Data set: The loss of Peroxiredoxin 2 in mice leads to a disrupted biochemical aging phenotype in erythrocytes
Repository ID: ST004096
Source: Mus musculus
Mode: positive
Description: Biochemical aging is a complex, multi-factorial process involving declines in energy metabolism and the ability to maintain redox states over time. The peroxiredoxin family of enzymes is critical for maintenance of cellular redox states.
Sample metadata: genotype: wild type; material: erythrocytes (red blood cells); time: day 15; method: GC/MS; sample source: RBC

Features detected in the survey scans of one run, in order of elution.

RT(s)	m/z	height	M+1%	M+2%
591	218.1	8.9e4	-	-
591	142.1	8.7e4	-	-
591	114.0	7.5e4	-	-
591	229.3	7.4e4	-	-
591	116.0	7.3e4	-	-
591	227.4	6.4e4	-	-
591	71.1	6.1e4	-	-
591	132.0	6.0e4	-	-
591	154.3	1.1e5	-	-
591	148.1	9.5e4	-	-
591	209.1	9.1e4	-	-
591	128.3	8.9e4	-	-
591	129.9	8.3e4	-	-
591	71.8	6.8e4	-	-
591	56.2	6.1e4	-	-
591	299.1	1.1e5	17	-
591	217.1	7.5e4	-	-
591	211.0	6.7e4	17	-
592	96.1	7.1e4	-	-
593	75.9	8.0e4	-	-
593	130.9	6.8e4	-	-
594	281.1	1.3e5	32	-
595	77.0	1.0e5	-	-
595	429.3	6.9e4	-	-
595	341.1	6.9e4	-	-
596	145.4	5.9e4	-	-
597	146.3	6.6e4	-	-
597	208.2	1.4e5	-	-
597	96.0	7.0e4	-	-
598	209.1	1.1e5	-	-
598	194.0	8.0e4	-	-
598	311.7	6.5e4	-	-
599	312.3	2.0e5	17	9
600	96.1	1.0e5	-	-
601	282.4	5.9e4	-	-
601	459.0	8.7e4	-	-
602	328.2	1.9e5	-	-
602	298.2	1.7e5	-	-
602	341.1	1.2e5	20	23
602	459.5	7.8e4	-	-
602	355.7	7.6e4	-	-
602	311.9	7.3e4	-	-
602	188.9	6.8e4	-	-
602	77.0	2.6e5	-	-
602	210.1	2.6e5	-	-
602	102.1	2.4e5	-	-
602	117.0	2.3e5	-	-
602	124.3	1.9e5	-	-
602	214.3	1.8e5	-	-
602	86.2	1.8e5	-	-
602	238.1	1.7e5	-	-
602	223.1	1.7e5	-	-
602	70.2	1.7e5	-	-
602	303.2	1.7e5	29	-
602	126.2	1.6e5	-	-
602	116.1	1.6e5	-	-
602	134.1	1.5e5	-	-
602	129.2	1.4e5	-	-
602	144.1	1.3e5	-	-
602	190.5	1.3e5	-	-
602	57.1	1.3e5	-	-
602	118.1	1.3e5	-	-
602	222.0	1.3e5	-	-
602	55.1	1.2e5	-	-
602	329.2	1.1e5	-	-
602	330.2	1.1e5	-	-
602	314.2	9.8e4	-	-
602	159.1	9.3e4	-	-
602	176.2	9.1e4	-	-
602	175.2	8.8e4	-	-
602	192.3	8.7e4	-	-
602	194.1	8.3e4	-	-
602	196.0	8.3e4	-	-
602	174.2	8.2e4	-	-
602	169.0	8.0e4	-	-
602	188.3	8.0e4	-	-
602	135.1	7.9e4	-	-
602	327.4	7.7e4	-	-
602	128.1	7.2e4	-	-
602	193.2	7.2e4	-	-
602	595.4	6.8e4	-	-
602	158.1	6.7e4	-	-
602	198.1	6.5e4	-	-
602	137.1	6.5e4	-	-
602	93.0	6.3e4	-	-
602	88.2	6.3e4	-	-
602	155.0	6.0e4	-	-
602	120.1	5.9e4	-	-
602	203.1	2.4e5	-	-
602	115.1	2.2e5	-	-
602	213.1	2.1e5	-	-
602	191.2	2.0e5	-	-
602	91.1	1.9e5	-	-
602	212.1	1.9e5	-	-
602	160.1	1.8e5	-	-
602	145.1	1.6e5	-	-
602	163.0	1.5e5	-	-
602	119.1	1.1e5	-	-
602	204.1	9.4e4	-	-
602	90.1	9.2e4	-	-
602	63.1	9.0e4	-	-
602	98.2	8.4e4	-	-
602	190.1	8.3e4	-	-
602	65.0	8.3e4	-	-
602	143.3	8.0e4	-	-
602	163.3	8.7e4	-	-
602	239.1	7.6e4	-	-
603	205.3	6.0e4	-	-
604	267.1	6.9e4	-	-
604	265.2	1.8e5	29	-
604	280.3	8.6e4	-	-
604	191.1	6.9e4	-	-
605	72.4	1.0e5	-	-
605	192.2	5.9e4	-	-
606	209.4	6.6e4	-	-
606	93.2	6.0e4	-	-
606	229.2	7.4e4	-	-
606	255.5	6.1e4	-	-
606	257.2	2.3e5	-	-
606	74.1	1.3e5	-	-
606	256.3	1.0e5	-	-
606	361.0	8.5e4	-	-
606	271.2	8.2e4	-	-
606	273.1	6.0e4	-	-
607	72.4	1.4e5	-	-
607	133.1	8.5e4	-	-
607	258.3	8.2e4	-	-
607	174.2	1.9e5	15	10
607	143.1	9.8e4	-	-
608	96.2	6.9e4	-	-
609	69.0	8.6e4	-	-
609	66.2	6.8e4	-	-
610	157.1	1.2e5	11	-
610	191.1	9.5e4	-	-
610	142.3	7.3e4	-	-
610	146.1	8.7e4	-	-
610	209.1	8.7e4	-	-
610	206.5	9.8e4	-	-
611	76.1	6.5e4	-	-
612	191.1	6.5e4	-	-
614	206.3	8.2e4	-	-
617	282.2	7.9e4	-	-
618	209.2	1.1e5	-	-
618	68.9	6.3e4	-	-
619	190.8	8.6e4	-	-
620	132.9	6.4e4	-	-
620	75.0	2.5e5	-	-
620	117.1	1.9e5	-	-
620	129.3	8.1e4	-	-
620	116.2	7.6e4	-	-
620	285.3	1.2e5	33	-
620	131.0	7.2e4	-	-
620	132.2	6.5e4	-	-
620	74.2	7.4e4	-	-
621	299.2	7.7e4	-	-
622	206.6	1.2e5	-	-
622	191.2	9.4e4	-	-
622	148.9	6.4e4	-	-
624	206.5	1.0e5	-	-
624	406.2	6.6e4	-	-
625	405.2	1.2e5	-	-
625	155.9	8.9e4	-	-
625	133.0	7.3e4	-	-
625	149.3	5.9e4	-	-
625	146.1	6.4e4	-	-
627	149.1	1.3e5	-	-
627	96.0	6.9e4	-	-
628	191.1	8.2e4	-	-
629	204.0	7.7e4	-	-
630	206.3	9.2e4	-	-
630	66.1	6.9e4	-	-
630	75.9	5.9e4	-	-
630	518.4	1.2e5	-	-
630	519.4	8.4e4	-	-
630	520.2	6.9e4	17	-
630	190.3	5.9e4	-	-
631	188.1	1.9e5	-	-
631	72.1	1.1e5	-	-
631	100.1	8.3e4	-	-
631	187.3	7.7e4	-	-
631	189.2	7.6e4	-	-
631	428.1	1.1e5	-	-
631	131.2	6.6e4	-	-
631	148.1	7.4e4	-	-
632	148.3	6.5e4	-	-
632	281.1	1.2e5	-	-
634	191.2	8.6e4	-	-
634	74.2	6.6e4	-	-
635	281.1	9.0e4	-	-
635	146.4	9.4e4	-	-
636	206.7	2.4e5	-	-
636	299.2	9.0e4	-	-
636	132.6	1.8e5	-	-
636	79.2	9.5e4	-	-
636	54.3	8.8e4	-	-
636	106.1	7.2e4	-	-
636	76.3	6.5e4	-	-
636	115.1	6.4e4	-	-
636	117.2	6.2e4	-	-
636	65.1	2.4e5	-	-
